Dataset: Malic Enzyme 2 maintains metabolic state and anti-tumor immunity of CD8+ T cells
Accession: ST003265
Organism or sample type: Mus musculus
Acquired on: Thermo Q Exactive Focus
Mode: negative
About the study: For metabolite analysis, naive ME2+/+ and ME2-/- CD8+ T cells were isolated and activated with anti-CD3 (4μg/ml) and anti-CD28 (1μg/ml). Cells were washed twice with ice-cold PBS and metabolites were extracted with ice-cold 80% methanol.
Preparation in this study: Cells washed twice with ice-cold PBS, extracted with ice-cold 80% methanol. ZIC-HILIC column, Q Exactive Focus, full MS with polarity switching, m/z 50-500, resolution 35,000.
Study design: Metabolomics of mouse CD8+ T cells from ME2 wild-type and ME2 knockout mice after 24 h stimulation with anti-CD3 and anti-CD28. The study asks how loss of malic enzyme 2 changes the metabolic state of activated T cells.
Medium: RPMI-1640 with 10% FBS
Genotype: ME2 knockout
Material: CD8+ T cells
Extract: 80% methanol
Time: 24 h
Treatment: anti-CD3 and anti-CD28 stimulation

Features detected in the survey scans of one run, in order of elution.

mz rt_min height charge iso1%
159.010 0.09 8.4e5 - -
154.948 0.09 5.3e5 - -
180.992 0.12 3.0e5 - -
112.986 0.24 9.8e5 - -
279.914 0.24 3.2e5 - -
179.038 0.26 2.6e5 - -
154.948 0.32 5.2e5 - -
76.970 0.34 2.2e6 - -
121.030 0.35 4.3e5 - -
393.114 0.37 2.5e5 1 31
157.124 0.38 4.0e5 - -
289.087 0.40 3.4e5 1 26
180.992 0.41 3.2e5 - -
106.041 0.43 1.2e6 - -
91.030 0.43 1.5e5 - -
109.041 0.43 1.4e5 - -
116.929 0.44 5.4e5 - -
126.905 0.46 3.3e5 - -
120.020 0.46 1.7e5 - -
197.061 0.49 7.8e5 1 14
154.948 0.52 4.9e5 - -
157.124 0.52 4.2e5 - -
317.082 0.55 3.2e5 1 18
106.041 0.57 8.2e5 - -
198.966 0.57 1.4e5 - -
112.986 0.58 1.0e6 - -
121.030 0.60 4.5e5 - -
76.970 0.61 2.2e6 - -
116.929 0.61 5.6e5 - -
154.948 0.63 4.5e5 - -
126.905 0.64 3.8e5 - -
121.030 0.66 9.5e5 1 9
178.984 0.66 1.6e5 - -
180.926 0.67 1.7e5 - -
213.056 0.69 8.6e5 1 14
180.992 0.71 2.9e5 - -
159.010 0.72 7.5e5 1 5
154.948 0.72 5.0e5 - -
194.940 0.72 2.8e5 - -
95.980 0.74 4.5e5 - -
179.038 0.74 2.4e5 - -
157.124 0.75 4.4e5 - -
116.929 0.77 5.5e5 - -
178.984 0.77 1.5e5 - -
159.010 0.78 7.4e5 - -
162.983 0.78 2.1e5 - -
180.992 0.83 3.0e5 - -
106.041 0.87 5.9e5 - -
121.030 0.87 5.1e5 - -
179.989 0.95 2.5e5 - -
333.077 0.95 1.6e5 1 31
121.030 0.97 4.6e5 - -
112.986 1.04 1.1e6 - -
73.030 1.04 7.9e5 - -
159.010 1.04 6.8e5 - -
172.958 1.06 1.2e6 - -
157.124 1.06 4.1e5 - -
106.041 1.10 8.3e5 - -
96.978 1.10 2.5e5 - -
112.986 1.12 9.6e5 - -
159.010 1.12 6.9e5 - -
121.030 1.12 5.5e5 - -
279.914 1.12 2.9e5 - -
106.041 1.17 1.5e6 - -
83.025 1.17 1.0e6 1 5
109.041 1.17 2.4e5 - -
91.030 1.17 2.0e5 - -
132.057 1.17 1.5e5 - -
159.010 1.20 6.7e5 - -
157.124 1.20 4.2e5 - -
179.989 1.20 2.8e5 - -
180.992 1.21 2.9e5 - -
138.020 1.23 3.4e5 - -
162.960 1.23 3.3e5 - -
134.973 1.24 6.7e5 - -
112.986 1.26 1.0e6 - -
73.030 1.26 8.2e5 - -
154.948 1.26 4.4e5 - -
180.926 1.26 1.9e5 - -
180.992 1.30 2.8e5 - -
279.914 1.34 3.0e5 - -
180.992 1.38 2.7e5 - -
106.041 1.40 1.0e6 - -
96.978 1.43 2.7e5 - -
76.970 1.44 1.8e6 - -
112.986 1.44 1.1e6 1 4
178.984 1.44 1.5e5 - -
121.030 1.46 5.1e5 - -
106.041 1.47 8.5e5 - -
83.025 1.47 8.0e5 - -
91.030 1.47 1.4e5 - -
109.041 1.47 1.4e5 - -
154.948 1.49 4.2e5 - -
179.038 1.50 2.2e5 - -
157.124 1.54 4.9e5 - -
180.992 1.55 2.7e5 - -
126.905 1.57 3.4e5 - -
159.010 1.60 6.8e5 1 5
121.030 1.66 5.4e5 - -
138.020 1.66 3.1e5 - -
